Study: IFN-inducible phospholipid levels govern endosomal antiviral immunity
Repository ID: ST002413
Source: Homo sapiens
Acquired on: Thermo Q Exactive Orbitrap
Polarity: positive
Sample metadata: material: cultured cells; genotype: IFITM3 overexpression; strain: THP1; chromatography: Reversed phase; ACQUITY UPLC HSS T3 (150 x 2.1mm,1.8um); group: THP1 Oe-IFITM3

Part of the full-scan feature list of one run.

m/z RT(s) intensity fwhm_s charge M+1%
902.8157 712 1.4e7 5 1 63
850.7849 712 1.1e7 5 1 60
917.8282 712 1.0e6 5 1 62
577.5185 712 5.6e5 5 1 47
943.8425 712 5.6e5 5 1 65
825.7727 712 5.1e5 5 1 32
603.5341 712 3.8e5 5 1 43
832.7743 713 4.5e5 7 1 60
928.8314 714 1.0e6 6 1 66
169.1698 715 3.8e6 7 - -
864.8005 715 1.7e6 5 1 61
838.7848 715 3.8e5 6 1 54
890.8160 715 2.1e6 5 1 65
916.8315 715 5.3e5 5 - -
808.7743 719 2.5e6 4 1 56
834.7898 719 2.3e6 5 1 59
860.8057 719 1.1e6 6 1 58
156.1383 719 9.0e5 225 1 11
782.7587 719 4.9e5 5 1 56
535.5082 719 4.0e5 4 1 38
904.8314 720 1.0e7 5 1 63
878.8160 720 5.9e6 4 1 63
930.8471 720 1.4e6 5 1 71
945.8585 720 4.9e5 4 1 62
822.7899 722 5.1e5 5 1 59
892.8317 723 4.3e5 5 1 60
918.8472 723 3.7e5 6 1 75
862.8212 727 3.7e6 5 1 59
563.5395 727 1.6e6 4 1 40
128.1264 727 3.5e5 47 - -
836.8056 727 6.1e6 4 1 58
169.1699 727 3.8e6 15 - -
170.1539 727 1.7e6 30 - -
932.8628 727 1.2e6 5 1 66
537.5239 727 9.4e5 4 1 39
369.3513 727 8.5e5 5 1 29
664.6022 727 7.1e5 5 1 49
153.1387 727 6.6e5 339 1 9
888.8369 727 6.5e5 6 1 67
146.1539 727 6.1e5 472 - -
958.8787 727 5.6e5 5 1 66
810.7901 727 5.0e5 5 1 54
877.8339 727 4.5e5 4 - -
906.8471 728 1.1e6 5 1 65
850.8214 731 4.7e5 7 1 62
864.8370 735 2.5e6 4 1 61
890.8526 735 1.2e6 5 1 65
591.5707 735 5.4e5 4 1 43
986.9101 735 4.2e5 7 1 69
666.6178 736 6.1e5 5 1 49
960.8944 736 5.0e5 5 1 68
369.3514 737 1.3e6 5 1 29
169.1699 738 3.5e6 7 - -
918.8840 743 4.4e5 5 1 65
892.8683 745 4.1e5 4 1 61
988.9257 745 3.9e5 5 1 75
369.3514 748 5.5e5 5 1 28
170.1539 756 1.2e6 22 - -
155.1542 763 8.3e6 57 1 10
220.0366 806 2.8e6 5 1 6
225.0325 806 2.1e6 4 1 6
170.1289 806 1.6e6 4 1 9
217.0622 806 9.5e5 4 1 6
229.0284 806 8.3e5 3 1 5
130.1592 806 8.1e5 113 1 11
234.0887 806 7.8e5 4 1 7
278.0896 806 6.8e5 5 - -
174.0311 806 6.8e5 4 - -
179.0270 806 5.9e5 4 - -
296.0678 806 4.9e5 5 1 9
157.0045 806 4.2e5 4 - -
134.0999 806 4.1e5 5 - -
215.0577 806 3.6e5 5 - -
198.0311 806 3.5e5 4 - -
181.0239 806 3.5e5 4 1 22
215.0038 806 3.4e5 5 - -
263.2693 807 4.3e6 8 1 15
234.0523 807 2.5e6 4 1 4
146.1540 807 1.6e6 12 1 9
233.0545 807 1.5e6 4 1 5
239.0480 807 1.2e6 4 1 7
140.9858 807 9.6e5 5 1 4
131.1545 807 7.0e5 4 1 7
243.0440 807 4.6e5 4 - -
160.0168 807 4.5e5 6 - -
277.2850 807 4.2e5 7 1 19
248.0653 807 4.2e5 5 - -
159.0190 807 3.8e5 7 - -
132.1384 808 1.7e7 10 1 0
249.2536 808 1.5e7 10 1 14
133.1417 808 1.4e6 12 1 3
199.9992 808 1.3e6 6 1 6
139.9879 808 9.0e5 7 1 5
219.0303 808 7.7e5 5 - -
204.9951 808 6.3e5 5 1 7
224.0260 808 4.8e5 5 - -
235.2380 808 2.1e7 10 1 13
199.0013 808 8.4e5 5 1 6
200.0594 808 7.2e5 5 1 7
219.0905 808 4.7e5 6 1 8
221.2224 810 9.8e6 10 1 12
207.2068 810 2.0e6 8 1 10
164.9206 811 4.5e5 5 - -
790.5589 812 4.5e5 10 1 44
146.1652 818 6.7e5 10 1 8
170.1541 820 5.8e5 5 - -
170.1541 839 4.1e5 4 - -
170.1541 853 4.0e5 3 - -
170.1541 858 4.1e5 4 - -
170.1541 888 3.6e5 6 - -
170.1541 891 3.5e5 3 - -
170.1541 895 3.5e5 5 - -
